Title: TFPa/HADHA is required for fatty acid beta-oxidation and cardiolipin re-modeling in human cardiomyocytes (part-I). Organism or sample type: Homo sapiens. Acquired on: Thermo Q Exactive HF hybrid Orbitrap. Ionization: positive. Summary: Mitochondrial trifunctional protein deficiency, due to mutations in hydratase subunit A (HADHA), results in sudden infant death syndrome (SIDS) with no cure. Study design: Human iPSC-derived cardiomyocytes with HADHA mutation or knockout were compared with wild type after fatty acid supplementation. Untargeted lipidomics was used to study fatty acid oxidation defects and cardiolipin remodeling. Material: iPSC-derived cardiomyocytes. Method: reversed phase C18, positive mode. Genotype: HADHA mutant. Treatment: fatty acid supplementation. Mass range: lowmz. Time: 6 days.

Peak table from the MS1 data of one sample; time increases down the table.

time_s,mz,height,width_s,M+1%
24,430.913,4.5e5,2,-
24,199.180,4.4e5,3,-
24,242.925,4.1e5,2,-
24,150.058,4.0e5,3,-
24,176.066,3.6e5,2,-
24,232.154,3.5e5,3,-
24,252.045,3.2e5,4,-
24,446.887,2.5e5,2,-
24,188.070,2.3e5,3,-
24,378.900,1.8e5,2,-
24,514.874,1.7e5,2,-
24,189.134,1.7e5,2,-
24,181.026,1.6e5,2,-
24,255.218,1.6e5,2,-
24,173.078,2.2e6,2,5
24,166.086,2.1e6,3,7
24,167.093,1.7e6,2,-
24,253.191,1.6e6,3,14
24,317.115,1.6e6,3,19
24,260.208,1.3e6,2,11
24,214.140,1.2e6,3,-
24,244.154,8.8e5,2,13
24,217.104,8.5e5,2,-
24,189.052,8.3e5,2,-
24,174.149,7.0e5,2,-
24,175.119,6.4e5,3,-
24,175.002,6.4e5,2,-
24,177.134,4.3e5,3,-
24,205.097,4.1e5,3,-
24,233.079,3.1e5,2,-
24,121.040,3.0e5,2,-
24,275.142,2.2e5,3,-
24,156.042,2.2e5,3,-
24,388.254,1.7e5,4,-
24,156.138,1.7e5,4,-
24,208.154,1.6e5,2,-
25,195.123,2.1e6,2,8
25,151.096,1.4e6,2,-
25,239.116,9.2e5,3,13
25,223.141,6.2e5,3,-
25,190.144,5.0e5,2,-
25,129.102,4.8e5,17,-
25,168.123,4.6e5,2,-
25,134.060,3.6e5,2,-
25,300.201,3.0e5,3,-
25,344.228,2.5e5,3,-
25,256.175,2.3e5,3,-
25,196.155,2.2e5,2,-
25,212.149,1.6e5,2,-
25,200.145,1.6e6,3,9
25,151.035,4.1e5,3,-
25,199.149,3.7e5,3,-
26,200.074,6.8e5,2,-
26,210.089,1.6e5,2,-
26,201.160,1.6e6,3,12
26,203.139,1.5e6,2,-
26,281.222,9.8e5,2,16
26,335.106,6.8e5,2,-
26,180.102,6.4e5,2,-
26,279.206,6.2e5,2,16
26,157.083,6.1e5,2,-
26,221.201,5.8e5,2,-
26,144.175,5.5e5,3,-
26,184.133,5.2e5,3,-
26,241.191,4.4e5,2,-
26,265.191,4.2e5,3,-
26,267.206,3.9e5,3,-
26,219.113,2.9e5,2,-
26,227.175,2.7e5,2,-
26,183.102,2.6e5,2,-
26,225.110,2.6e5,2,-
26,246.217,1.9e5,2,-
26,144.102,1.8e5,2,-
26,155.154,1.7e5,2,-
26,248.185,1.6e5,2,-
26,229.191,1.6e5,2,-
27,172.133,1.7e6,3,10
27,217.154,1.2e6,2,-
27,160.076,1.1e6,2,-
27,217.191,5.1e5,2,-
27,293.222,4.9e5,2,-
27,155.107,3.2e5,2,-
27,193.144,2.9e5,2,-
27,160.043,2.9e5,2,-
27,291.101,2.5e5,2,-
27,133.076,2.1e5,2,-
27,235.098,1.8e5,2,-
27,211.133,1.7e5,2,-
27,167.107,1.7e5,3,-
27,183.149,7.9e5,2,-
27,295.238,7.1e5,2,20
27,186.149,6.7e5,2,-
27,138.128,2.9e5,3,-
27,198.149,2.5e5,2,-
27,231.207,2.1e5,2,-
27,228.207,2.0e5,2,-
27,221.165,1.9e5,2,-
28,235.217,7.5e5,2,-
28,332.243,3.1e5,2,-
28,367.132,3.0e5,2,-
